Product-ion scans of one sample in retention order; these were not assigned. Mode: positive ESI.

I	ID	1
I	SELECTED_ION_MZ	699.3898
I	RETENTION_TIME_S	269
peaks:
133.0831	999
89.0584	471
177.1086	307
696.3533	222
696.8528	158
155.0666	149
481.2524	121
87.0424	102
437.2258	90
375.1967	88
525.2784	84
111.0417	84
393.2012	83
697.3603	83
199.0916	83
287.1423	83
175.0920	82
137.0562	81
131.0672	78
419.2189	74
113.0575	74
134.0862	74
569.3032	71
349.1781	70
243.1164	69
283.1673	67
331.1679	67
261.1270	64
221.1343	61
305.1486	60
195.1190	55
239.1446	55
327.1946	53
463.2471	50
99.0420	42
95.0480	41
//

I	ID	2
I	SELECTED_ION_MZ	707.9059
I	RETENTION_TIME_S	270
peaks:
133.0828	999
177.1082	489
89.0580	460
155.0679	145
287.1424	123
283.1709	121
331.1674	103
239.1439	97
437.2276	97
375.1942	92
131.0666	91
327.1937	91
137.0565	90
243.1168	87
371.2206	83
221.1328	82
87.0419	79
393.2003	79
199.0917	79
481.2531	78
525.2754	76
113.0573	75
419.2177	74
175.0919	70
111.0418	66
349.1745	66
195.1199	62
415.2427	60
99.0416	55
305.1520	53
134.0884	51
261.1254	49
459.2682	48
463.2427	48
569.3049	48
95.0471	47
//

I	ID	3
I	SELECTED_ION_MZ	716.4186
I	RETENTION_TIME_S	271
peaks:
133.0830	999
89.0581	460
177.1082	433
481.2534	168
437.2253	146
525.2773	137
393.2000	123
87.0426	117
349.1754	107
283.1692	103
327.1936	101
239.1431	98
131.0674	97
155.0663	96
569.3010	96
331.1668	95
375.1919	94
287.1422	94
305.1507	92
199.0922	83
243.1179	81
371.2195	79
221.1334	76
195.1179	75
134.0871	71
419.2167	70
175.0928	69
137.0573	66
113.0576	64
111.0417	62
261.1262	56
415.2448	54
459.2699	48
463.2471	45
95.0468	41
503.2944	40
//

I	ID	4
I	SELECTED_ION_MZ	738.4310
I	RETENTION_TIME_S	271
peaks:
133.0830	999
177.1085	500
89.0581	374
287.1425	114
481.2511	113
283.1689	110
331.1673	107
155.0669	106
349.1757	105
239.1433	105
393.2020	103
375.1931	103
419.2173	101
437.2268	100
87.0426	99
327.1934	97
525.2753	95
199.0920	93
131.0675	87
243.1156	81
305.1517	81
371.2194	78
221.1324	74
175.0912	73
137.0563	72
134.0860	65
569.2995	63
463.2422	63
415.2449	60
113.0577	60
111.0417	57
261.1245	54
195.1180	52
219.1181	45
178.1114	42
217.0996	41
//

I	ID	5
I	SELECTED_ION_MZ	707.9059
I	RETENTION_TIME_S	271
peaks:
133.0824	999
177.1082	442
89.0579	430
134.0865	153
283.1703	121
155.0672	116
239.1450	115
243.1181	114
87.0428	108
131.0686	107
419.2197	101
175.0912	100
331.1691	93
415.2435	93
221.1355	89
195.1231	81
201.1075	80
437.2266	78
375.1902	77
199.0945	76
137.0581	70
178.1125	67
349.1718	66
111.0430	66
481.2527	63
327.1952	62
113.0578	58
287.1442	57
371.2230	56
507.2674	53
219.1138	51
95.0457	49
393.2050	47
459.2638	47
503.2925	46
99.0421	45
//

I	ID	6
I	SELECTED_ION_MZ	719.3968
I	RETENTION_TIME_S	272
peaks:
133.0828	999
89.0582	453
177.1076	347
155.0675	110
131.0674	95
87.0427	94
134.0867	91
239.1449	87
375.1945	78
175.0928	77
481.2524	77
287.1420	77
331.1678	74
243.1167	73
137.0562	72
113.0575	70
111.0419	70
525.2776	68
283.1696	67
195.1183	62
437.2274	61
199.0924	60
221.1329	59
569.2993	58
327.1938	54
371.2174	53
393.1990	47
305.1526	46
99.0414	46
349.1744	45
95.0471	44
463.2431	43
507.2684	41
178.1110	39
265.1598	38
261.1250	37
//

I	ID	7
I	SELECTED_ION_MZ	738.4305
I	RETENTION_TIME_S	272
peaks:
133.0827	999
89.0580	488
177.1082	410
437.2260	153
481.2495	150
525.2760	126
87.0419	113
393.2020	99
287.1428	97
155.0668	94
327.1937	92
283.1689	86
331.1668	85
305.1502	85
349.1746	85
175.0925	84
221.1334	81
569.3017	78
371.2191	77
137.0560	75
239.1427	75
243.1166	74
375.1924	74
113.0573	74
134.0861	70
131.0672	69
111.0420	67
261.1251	64
419.2197	63
195.1175	62
199.0923	59
415.2438	58
463.2404	52
503.2944	50
459.2668	45
178.1110	42
//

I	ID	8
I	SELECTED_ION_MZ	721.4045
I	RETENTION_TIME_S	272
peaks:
133.0832	999
89.0579	440
177.1078	352
87.0413	132
718.3653	113
327.1922	102
175.0917	92
137.0560	88
287.1410	85
131.0675	84
239.1427	82
283.1687	76
155.0665	74
419.2178	70
113.0566	68
111.0436	65
331.1660	64
134.0855	63
525.2779	60
221.1337	59
718.8660	55
243.1169	52
481.2518	50
375.1955	46
463.2424	45
157.0847	45
195.1176	45
415.2439	43
151.0920	43
437.2246	42
393.2004	42
199.0913	41
507.2722	41
201.1081	39
261.1179	38
90.0619	37
//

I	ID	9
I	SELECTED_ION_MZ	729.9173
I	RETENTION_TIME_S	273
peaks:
133.0826	999
233.1230	442
177.1080	407
261.1179	396
89.0580	387
120.0786	336
381.2395	313
268.1617	249
424.1751	231
370.2192	195
129.1000	181
361.7055	178
623.3066	169
187.1047	160
495.2084	158
494.3199	151
136.0728	131
87.0429	128
221.1331	122
197.1234	118
169.1295	116
425.7333	115
382.2432	112
327.1930	110
155.0676	108
283.1705	107
239.1439	106
229.0854	94
437.2248	89
481.2495	88
86.0949	85
499.2656	83
362.2058	81
175.0922	81
200.1390	80
353.2449	80
//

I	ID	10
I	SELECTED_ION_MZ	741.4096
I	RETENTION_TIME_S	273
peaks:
133.0828	999
89.0580	489
177.1082	436
481.2517	99
525.2769	98
221.1334	95
175.0922	94
131.0663	92
155.0671	91
239.1427	91
283.1683	81
393.2028	81
87.0421	79
437.2251	76
243.1179	75
419.2183	74
287.1423	72
569.3057	72
371.2194	71
327.1936	69
375.1921	66
113.0571	64
415.2421	64
199.0928	60
331.1677	59
134.0839	56
195.1184	55
137.0556	52
305.1517	50
349.1779	50
219.1174	47
507.2657	47
463.2457	46
503.2922	45
261.1264	39
459.2681	39
//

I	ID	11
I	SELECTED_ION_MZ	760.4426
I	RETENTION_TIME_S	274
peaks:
133.0825	999
89.0581	451
177.1076	421
481.2507	124
525.2761	119
393.1992	116
437.2249	116
327.1931	108
283.1673	97
239.1426	95
155.0668	94
87.0425	94
569.2994	94
131.0673	89
287.1421	84
175.0924	84
349.1751	83
331.1660	81
134.0861	76
221.1337	74
305.1504	72
371.2188	69
375.1937	69
463.2433	64
419.2183	63
113.0571	62
243.1151	62
111.0412	58
415.2452	57
137.0555	53
459.2683	51
261.1268	49
613.3240	46
199.0929	46
265.1582	42
507.2664	41
//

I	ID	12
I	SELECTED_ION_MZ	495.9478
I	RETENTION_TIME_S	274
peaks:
133.0827	999
89.0581	748
87.0432	265
137.0562	233
177.1076	220
111.0418	200
155.0693	188
90.0604	146
131.0690	92
437.2268	92
175.0931	77
91.0452	76
99.0423	66
134.0901	66
481.2502	65
119.0462	62
199.0888	61
124.0754	59
239.1378	52
157.0827	50
113.0569	49
102.0644	48
283.1646	48
287.1439	46
349.1778	45
254.1451	44
243.1197	42
355.2012	41
221.1355	41
//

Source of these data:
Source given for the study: food fermentation metagenome
Mass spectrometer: maXis
Preparation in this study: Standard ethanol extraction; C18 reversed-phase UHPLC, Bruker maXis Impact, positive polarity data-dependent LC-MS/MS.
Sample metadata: method: maXis Impact, C18 RP-UHPLC, positive mode LC-MS/MS; extract: ethanol; material: Yogurt_plain_NS_as_to_type_of_milk; dose: 14 uL injection; food description: yogurt sample; oikos; Costco
Title: GFOP - Food - Plate4 fermented
